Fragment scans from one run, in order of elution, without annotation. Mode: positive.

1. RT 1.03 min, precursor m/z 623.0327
289.9420 (63)
331.9537 (102)
351.9585 (101)
393.9692 (202)
413.9768 (155)
415.9721 (152)
455.9873 (201)
457.9833 (59)
475.9925 (225)
477.9883 (368)
540.0057 (999)
541.0065 (109)
558.0161 (320)
623.0314 (988)

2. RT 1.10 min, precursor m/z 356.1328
105.0743 (53)
115.0413 (49)
116.0756 (73)
130.0700 (121)
132.0829 (999)
133.0508 (344)
146.1007 (48)
178.0864 (245)
196.1450 (67)
197.1293 (47)
227.1020 (54)
292.1266 (44)
310.1293 (71)
311.1298 (51)

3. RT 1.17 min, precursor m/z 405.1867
116.0780 (94)
128.0736 (284)
133.0497 (382)
142.0857 (80)
144.1032 (406)
201.1256 (82)
212.0548 (93)
213.1212 (96)
216.1248 (80)
244.1185 (202)
245.1185 (99)
246.0974 (102)
262.1265 (999)
263.1370 (96)

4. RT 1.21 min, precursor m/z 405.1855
100.0969 (64)
128.0686 (184)
133.0523 (408)
143.1231 (80)
144.0661 (64)
144.1039 (545)
168.0789 (78)
173.0956 (64)
216.1277 (70)
244.1185 (495)
246.0992 (137)
262.1280 (999)
263.1360 (231)
293.1737 (74)

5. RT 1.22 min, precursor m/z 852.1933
116.0738 (243)
118.0865 (23)
132.1019 (123)
229.1541 (644)
230.1581 (180)
231.1710 (999)
232.1706 (75)
233.1501 (55)
233.1741 (28)
393.1247 (23)
622.0324 (591)
623.0325 (86)
807.9985 (64)
808.0701 (26)

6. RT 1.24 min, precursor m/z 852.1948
116.0739 (258)
185.1702 (75)
229.1550 (656)
230.1602 (97)
231.1714 (999)
232.1730 (77)
233.0853 (40)
233.1462 (51)
257.0982 (38)
622.0316 (438)
623.0378 (122)
649.6874 (36)
808.0239 (55)
809.0177 (50)

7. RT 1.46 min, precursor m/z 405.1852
98.1012 (53)
100.0752 (59)
107.0839 (62)
119.0330 (58)
128.0723 (417)
144.1046 (497)
185.0904 (47)
187.0732 (49)
201.1274 (64)
244.1207 (373)
246.0964 (510)
247.1042 (94)
262.1282 (999)
263.1302 (88)

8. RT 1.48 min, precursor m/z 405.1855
98.0989 (112)
128.0734 (341)
133.0525 (63)
144.1041 (646)
175.1197 (57)
176.0507 (51)
241.1536 (54)
242.1629 (52)
244.1181 (303)
246.0977 (335)
247.1010 (67)
262.1295 (999)
263.1311 (153)
286.1370 (55)

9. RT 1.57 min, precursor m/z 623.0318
289.9440 (66)
331.9528 (116)
351.9602 (91)
393.9696 (229)
413.9762 (163)
415.9717 (148)
455.9862 (206)
457.9820 (59)
475.9930 (232)
477.9890 (373)
540.0059 (999)
541.0085 (118)
558.0167 (352)
623.0323 (914)

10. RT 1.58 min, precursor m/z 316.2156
115.0412 (181)
116.0713 (91)
116.1093 (83)
139.0556 (101)
157.1005 (118)
159.0659 (243)
173.1274 (253)
212.1108 (100)
216.1222 (999)
217.1277 (122)
219.1003 (114)
221.0482 (95)
259.0822 (84)
316.2119 (166)

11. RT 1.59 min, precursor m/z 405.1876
98.0983 (69)
100.0784 (81)
128.0699 (257)
133.0531 (144)
144.1040 (373)
145.1082 (84)
201.1286 (75)
241.1498 (111)
244.1157 (233)
246.0995 (575)
247.0941 (80)
248.1121 (141)
262.1290 (999)
405.1888 (85)

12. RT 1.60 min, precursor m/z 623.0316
289.9423 (75)
331.9524 (124)
351.9609 (77)
393.9690 (250)
413.9759 (150)
415.9717 (133)
455.9862 (205)
457.9829 (68)
475.9925 (233)
477.9886 (420)
540.0053 (999)
541.0092 (120)
558.0162 (342)
623.0319 (982)

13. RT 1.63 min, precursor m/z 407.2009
128.0722 (250)
130.0854 (106)
133.0496 (268)
144.1029 (567)
145.1080 (88)
216.1218 (124)
230.1019 (69)
241.1562 (72)
244.1200 (175)
246.0959 (408)
248.1073 (171)
262.1280 (999)
263.1327 (179)
407.2035 (142)

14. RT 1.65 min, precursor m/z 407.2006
98.1013 (85)
128.0730 (248)
129.0760 (77)
133.0524 (205)
144.1029 (429)
147.0769 (70)
169.1343 (76)
212.1268 (85)
216.1279 (110)
244.1213 (104)
246.0967 (490)
248.1138 (254)
262.1280 (999)
263.1269 (102)

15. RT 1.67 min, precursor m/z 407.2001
100.0762 (96)
128.0709 (451)
130.0902 (122)
133.0502 (362)
144.1033 (404)
230.1030 (148)
243.1698 (98)
244.1197 (296)
246.0983 (542)
247.1060 (113)
248.1127 (297)
262.1280 (999)
263.1299 (154)
407.2018 (97)

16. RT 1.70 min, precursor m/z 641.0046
158.0625 (188)
204.0185 (143)
251.0921 (131)
327.2007 (131)
339.1508 (243)
341.1408 (153)
347.0660 (131)
357.0848 (135)
359.0753 (131)
397.1541 (137)
402.0876 (168)
493.1897 (135)
519.9920 (168)
602.0195 (999)

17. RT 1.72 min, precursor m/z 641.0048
116.0729 (268)
120.0829 (190)
195.0809 (193)
242.1055 (185)
265.1111 (229)
338.1625 (224)
353.1756 (279)
369.1396 (246)
373.1260 (218)
393.1721 (215)
423.2203 (196)
602.0264 (999)
603.0379 (190)
641.0009 (384)

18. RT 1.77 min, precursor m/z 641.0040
147.1110 (115)
166.0252 (144)
269.0927 (119)
280.9352 (126)
297.0926 (128)
343.1711 (150)
367.1344 (136)
383.1612 (159)
455.9766 (117)
538.0066 (167)
582.0046 (120)
602.0269 (999)
603.9636 (132)
641.0046 (163)

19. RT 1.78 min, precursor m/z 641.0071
163.0561 (145)
195.1022 (138)
218.1213 (191)
293.1027 (206)
298.1227 (138)
327.1737 (142)
339.1380 (185)
341.1740 (155)
440.1152 (177)
525.1892 (181)
602.0261 (999)
603.0170 (212)
622.0105 (216)
641.0026 (320)

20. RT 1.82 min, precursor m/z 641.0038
229.0648 (112)
311.0880 (120)
326.1715 (123)
333.0717 (155)
340.1059 (125)
341.0583 (123)
355.0993 (138)
371.1660 (122)
392.1284 (133)
439.1647 (162)
542.1553 (109)
602.0250 (999)
603.0261 (123)
640.9985 (332)

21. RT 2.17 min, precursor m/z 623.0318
289.9424 (69)
331.9527 (117)
351.9590 (95)
393.9697 (236)
413.9766 (144)
415.9712 (148)
455.9876 (225)
457.9820 (62)
475.9938 (240)
477.9884 (402)
540.0054 (999)
541.0078 (112)
558.0159 (358)
623.0328 (943)

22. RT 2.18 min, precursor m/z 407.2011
115.0483 (64)
116.0698 (135)
120.0806 (129)
130.0877 (678)
133.0532 (570)
145.0984 (68)
173.0856 (78)
197.0821 (65)
230.1063 (196)
244.1151 (205)
248.1114 (999)
262.1277 (704)
263.1261 (113)
405.1754 (133)

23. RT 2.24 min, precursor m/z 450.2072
115.0411 (150)
133.0508 (630)
142.0517 (125)
144.1021 (646)
181.1334 (88)
198.1150 (94)
208.0813 (114)
209.1284 (999)
255.1317 (327)
256.0820 (270)
257.0837 (76)
300.1545 (292)
415.1689 (157)
432.1974 (181)

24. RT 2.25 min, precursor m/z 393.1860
115.0440 (77)
116.0733 (66)
133.0519 (999)
141.1395 (92)
144.1027 (248)
161.0489 (97)
165.0960 (64)
169.1347 (71)
174.0840 (96)
188.0882 (143)
215.1373 (210)
216.0879 (571)
217.0927 (86)
234.0961 (573)

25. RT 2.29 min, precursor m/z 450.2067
96.0474 (122)
133.0517 (814)
142.0504 (132)
144.1029 (892)
181.1365 (106)
190.0717 (161)
198.1163 (181)
209.1284 (999)
210.1308 (145)
255.1338 (678)
256.0826 (511)
300.1568 (430)
415.1692 (276)
432.1956 (299)

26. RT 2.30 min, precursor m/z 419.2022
128.0725 (77)
133.0505 (776)
134.0544 (53)
144.1059 (117)
173.1340 (71)
213.1227 (85)
216.1252 (53)
230.1376 (76)
257.0630 (51)
258.1351 (377)
259.1358 (49)
276.1447 (999)
277.1465 (143)
349.1601 (65)

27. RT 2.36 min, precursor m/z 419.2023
98.0988 (51)
116.0735 (58)
128.0713 (90)
133.0511 (999)
144.1054 (153)
159.0903 (48)
230.1361 (58)
237.1254 (63)
239.1218 (47)
240.1282 (61)
258.1354 (270)
259.1333 (46)
276.1448 (894)
277.1455 (149)

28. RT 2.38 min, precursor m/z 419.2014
98.1007 (117)
116.0735 (54)
128.0721 (67)
133.0511 (882)
134.0555 (65)
144.1038 (172)
216.1233 (32)
217.1213 (42)
230.1336 (37)
240.1287 (34)
258.1316 (332)
259.1332 (45)
276.1435 (999)
277.1450 (122)

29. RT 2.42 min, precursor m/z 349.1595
102.0579 (170)
116.0367 (140)
116.0790 (55)
144.0676 (68)
160.0635 (85)
162.0766 (232)
172.0619 (53)
178.0485 (83)
188.1111 (75)
190.0713 (999)
191.0745 (82)
206.0404 (53)
213.1221 (79)
221.1275 (51)

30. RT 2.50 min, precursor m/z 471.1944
121.0667 (148)
133.0523 (525)
136.0756 (286)
147.0745 (145)
148.0773 (926)
194.0828 (999)
199.1062 (154)
200.0578 (170)
213.1222 (131)
233.0905 (134)
244.0953 (201)
246.0996 (218)
312.1049 (721)
326.1278 (268)

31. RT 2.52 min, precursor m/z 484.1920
116.0735 (96)
120.0852 (150)
132.0828 (545)
133.0505 (520)
178.0873 (999)
213.1221 (134)
243.1134 (313)
256.0785 (184)
257.0855 (98)
258.1357 (112)
276.1421 (207)
289.1185 (219)
334.1398 (203)
449.1538 (157)

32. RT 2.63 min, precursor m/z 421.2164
98.0984 (84)
115.0421 (46)
133.0512 (999)
136.0792 (42)
141.1017 (50)
144.1019 (149)
161.0470 (57)
224.0553 (46)
243.1721 (47)
244.1153 (83)
258.1341 (280)
262.1288 (143)
276.1440 (919)
277.1455 (110)

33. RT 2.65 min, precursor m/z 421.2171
98.0990 (115)
133.0511 (999)
134.0535 (51)
144.1024 (356)
149.0755 (53)
209.1275 (47)
224.0542 (65)
244.1183 (50)
258.1325 (200)
259.1358 (48)
262.1276 (358)
263.1283 (45)
276.1437 (849)
277.1480 (95)

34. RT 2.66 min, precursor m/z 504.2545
116.0729 (80)
132.0819 (52)
133.0526 (129)
144.1013 (62)
184.0763 (41)
187.0855 (56)
201.1249 (47)
213.1212 (60)
244.1160 (101)
246.0918 (50)
248.1120 (82)
262.1287 (999)
263.1346 (103)
361.1936 (64)

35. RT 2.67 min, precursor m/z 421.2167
98.1000 (123)
115.0415 (38)
133.0515 (952)
144.1041 (455)
187.1087 (53)
209.1284 (60)
224.0567 (50)
243.1719 (105)
244.1176 (56)
258.1340 (195)
262.1282 (500)
263.1327 (41)
276.1439 (999)
277.1472 (127)

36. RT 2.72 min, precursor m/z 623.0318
289.9438 (73)
331.9535 (106)
351.9593 (97)
393.9699 (231)
413.9761 (162)
415.9714 (159)
455.9874 (198)
457.9814 (77)
475.9932 (243)
477.9890 (377)
540.0059 (999)
541.0078 (137)
558.0159 (333)
623.0311 (941)

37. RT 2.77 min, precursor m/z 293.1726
105.0722 (23)
112.0897 (25)
119.0925 (24)
129.0691 (34)
136.0786 (49)
145.0517 (53)
155.0837 (32)
177.1206 (24)
202.1076 (66)
228.1194 (26)
275.1595 (152)
276.1583 (42)
291.1539 (23)
293.1711 (999)

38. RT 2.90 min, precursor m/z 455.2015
98.0993 (43)
130.0882 (63)
132.0810 (41)
133.0514 (413)
144.1038 (255)
178.0864 (92)
184.0738 (49)
215.1383 (58)
216.1217 (42)
228.1347 (82)
244.1173 (247)
262.1279 (999)
263.1320 (120)
455.1958 (36)

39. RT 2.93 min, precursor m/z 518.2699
116.0727 (43)
132.0808 (28)
133.0507 (260)
144.1049 (152)
173.1232 (35)
244.1169 (37)
258.1320 (56)
262.1278 (999)
263.1306 (127)
273.1380 (32)
276.1436 (708)
277.1471 (129)
310.1306 (49)
375.2123 (70)

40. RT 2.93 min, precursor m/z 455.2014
115.0426 (108)
130.0890 (156)
133.0521 (135)
136.0780 (188)
144.1027 (645)
178.0863 (579)
184.0753 (125)
201.1244 (125)
215.1374 (121)
228.1339 (122)
243.1327 (188)
244.1164 (433)
262.1281 (999)
263.1324 (114)

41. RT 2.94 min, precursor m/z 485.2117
115.0385 (74)
121.0668 (61)
133.0514 (999)
136.0761 (283)
146.0613 (55)
148.0759 (522)
194.0799 (220)
195.0835 (52)
244.0941 (45)
280.1206 (90)
307.1620 (77)
308.1144 (228)
326.1225 (648)
327.1278 (93)

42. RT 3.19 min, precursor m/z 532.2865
133.0509 (219)
134.0561 (27)
144.1022 (36)
178.0834 (27)
213.1249 (128)
229.1557 (43)
251.1423 (27)
258.1311 (82)
276.1435 (999)
277.1490 (140)
278.1448 (26)
297.1439 (71)
315.1546 (46)
389.2247 (27)

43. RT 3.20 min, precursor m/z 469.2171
98.1002 (68)
133.0511 (999)
144.1033 (143)
178.0901 (54)
196.1451 (45)
197.1311 (102)
214.1545 (82)
230.1391 (55)
235.1060 (50)
242.1486 (51)
258.1339 (230)
276.1446 (862)
277.1497 (108)
291.1715 (48)

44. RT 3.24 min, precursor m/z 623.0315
289.9432 (57)
331.9525 (124)
351.9590 (85)
393.9701 (232)
413.9764 (133)
415.9726 (133)
455.9868 (188)
457.9851 (68)
475.9934 (221)
477.9885 (376)
540.0050 (999)
541.0091 (119)
558.0163 (331)
623.0319 (890)

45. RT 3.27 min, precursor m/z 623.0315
289.9434 (53)
331.9525 (90)
351.9590 (73)
393.9701 (169)
413.9763 (131)
415.9720 (124)
455.9872 (155)
457.9831 (56)
475.9930 (182)
477.9890 (312)
540.0053 (862)
541.0090 (119)
558.0167 (274)
623.0320 (999)

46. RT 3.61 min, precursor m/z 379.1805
95.0892 (58)
149.1348 (57)
166.0491 (107)
178.0516 (210)
220.0634 (67)
220.0970 (999)
221.0997 (108)
227.1436 (62)
234.1119 (260)
235.1171 (57)
269.1538 (56)
293.1345 (79)
299.1618 (59)
377.1576 (84)

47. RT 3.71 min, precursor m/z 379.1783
147.0453 (101)
164.0343 (77)
175.1117 (71)
178.0496 (538)
192.0666 (237)
213.1279 (90)
234.1131 (999)
235.1127 (140)
239.1445 (103)
257.1554 (69)
277.1369 (67)
299.1609 (67)
377.1971 (95)
377.2261 (121)

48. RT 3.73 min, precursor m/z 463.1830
141.0894 (41)
161.1015 (40)
179.0706 (36)
183.1014 (39)
199.0382 (60)
199.1115 (39)
287.1307 (54)
287.1745 (36)
401.2045 (42)
447.1348 (44)
447.2598 (37)
448.1625 (62)
461.3164 (42)
463.1821 (999)

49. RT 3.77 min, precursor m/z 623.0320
289.9435 (59)
331.9521 (115)
351.9588 (94)
393.9703 (213)
413.9757 (145)
415.9721 (133)
455.9878 (220)
457.9816 (78)
475.9933 (215)
477.9885 (400)
540.0059 (999)
541.0086 (124)
558.0153 (325)
623.0326 (939)

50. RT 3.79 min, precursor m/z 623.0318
289.9427 (71)
331.9535 (109)
351.9593 (86)
393.9694 (233)
413.9759 (125)
415.9720 (143)
455.9865 (187)
457.9840 (70)
475.9932 (221)
477.9890 (411)
540.0056 (999)
541.0098 (104)
558.0167 (325)
623.0320 (899)

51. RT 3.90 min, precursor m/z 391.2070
147.0836 (86)
149.0237 (117)
149.1027 (93)
169.0954 (86)
178.0506 (197)
199.1482 (108)
207.1019 (129)
222.0376 (100)
232.0925 (171)
233.0961 (106)
371.1935 (112)
373.1960 (86)
389.1908 (999)
391.2062 (941)

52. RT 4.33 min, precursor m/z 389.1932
143.0503 (169)
157.1021 (53)
174.0552 (56)
187.0734 (95)
188.1486 (63)
251.1447 (141)
285.1850 (52)
297.1468 (917)
298.1504 (210)
314.1731 (75)
315.1619 (64)
316.1550 (64)
387.1732 (75)
389.1921 (999)

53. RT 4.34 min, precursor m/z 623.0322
289.9425 (60)
331.9525 (107)
351.9588 (87)
393.9702 (234)
413.9754 (135)
415.9717 (147)
455.9861 (199)
457.9832 (64)
475.9924 (244)
477.9893 (356)
540.0052 (999)
541.0090 (115)
558.0164 (331)
623.0317 (916)

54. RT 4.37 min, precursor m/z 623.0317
289.9423 (49)
331.9536 (79)
351.9593 (79)
393.9694 (194)
413.9754 (116)
415.9717 (116)
455.9870 (175)
457.9824 (48)
475.9928 (201)
477.9881 (355)
540.0052 (904)
541.0080 (112)
558.0153 (287)
623.0312 (999)

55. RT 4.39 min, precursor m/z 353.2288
121.1036 (98)
131.0897 (98)
145.1018 (106)
149.1366 (90)
159.1207 (130)
161.1351 (114)
173.1317 (75)
189.1253 (65)
201.1670 (73)
205.1200 (97)
269.1888 (73)
287.2025 (160)
351.2125 (130)
353.2288 (999)

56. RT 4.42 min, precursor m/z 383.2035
95.0859 (87)
151.0711 (113)
163.1159 (96)
181.0885 (97)
209.0782 (286)
210.0859 (999)
211.0932 (246)
223.0762 (101)
227.1460 (98)
239.0890 (103)
243.1829 (106)
295.1125 (855)
296.1170 (134)
383.2055 (145)

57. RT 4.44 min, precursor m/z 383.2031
109.0247 (118)
125.0983 (102)
135.1201 (89)
153.0503 (153)
181.1173 (120)
209.0791 (135)
210.0878 (999)
211.0887 (133)
213.1643 (107)
235.0969 (104)
239.0875 (194)
263.0775 (94)
287.2004 (136)
295.1133 (144)

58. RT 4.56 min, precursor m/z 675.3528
185.0969 (29)
203.1059 (62)
217.0876 (39)
267.1759 (28)
285.1489 (35)
313.1792 (323)
314.1822 (71)
331.1894 (999)
332.1928 (128)
345.1686 (98)
347.1812 (32)
349.1991 (28)

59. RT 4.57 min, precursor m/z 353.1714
105.0724 (145)
109.1024 (137)
135.0848 (147)
145.1051 (151)
159.1192 (187)
161.1314 (207)
183.1199 (192)
199.1469 (180)
201.1634 (177)
207.1397 (218)
271.2007 (158)
289.2166 (208)
351.2125 (161)
353.1708 (999)

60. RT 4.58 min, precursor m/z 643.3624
145.0679 (36)
159.0831 (84)
177.0531 (50)
185.0964 (227)
203.1065 (102)
267.1741 (73)
285.1435 (33)
313.1798 (999)
314.1820 (209)
315.1829 (35)
331.1887 (450)
332.1947 (157)
373.1959 (39)
374.2027 (37)

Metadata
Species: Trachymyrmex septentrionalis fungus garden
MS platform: maXis
Study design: Fungus gardens of the fungus-growing ant Trachymyrmex septentrionalis were treated with Trichoderma sp. JKS1884 or PBS control or left untreated (dry), with or without ants. Fungus garden and ant extracts were sampled at day 0, 2 and 4 to follow metabolite changes during colonization.
Treatment: untreated (dry)
Time: day 2
Material: fungus garden
Extract: dichloromethane:methanol 2:1
Title: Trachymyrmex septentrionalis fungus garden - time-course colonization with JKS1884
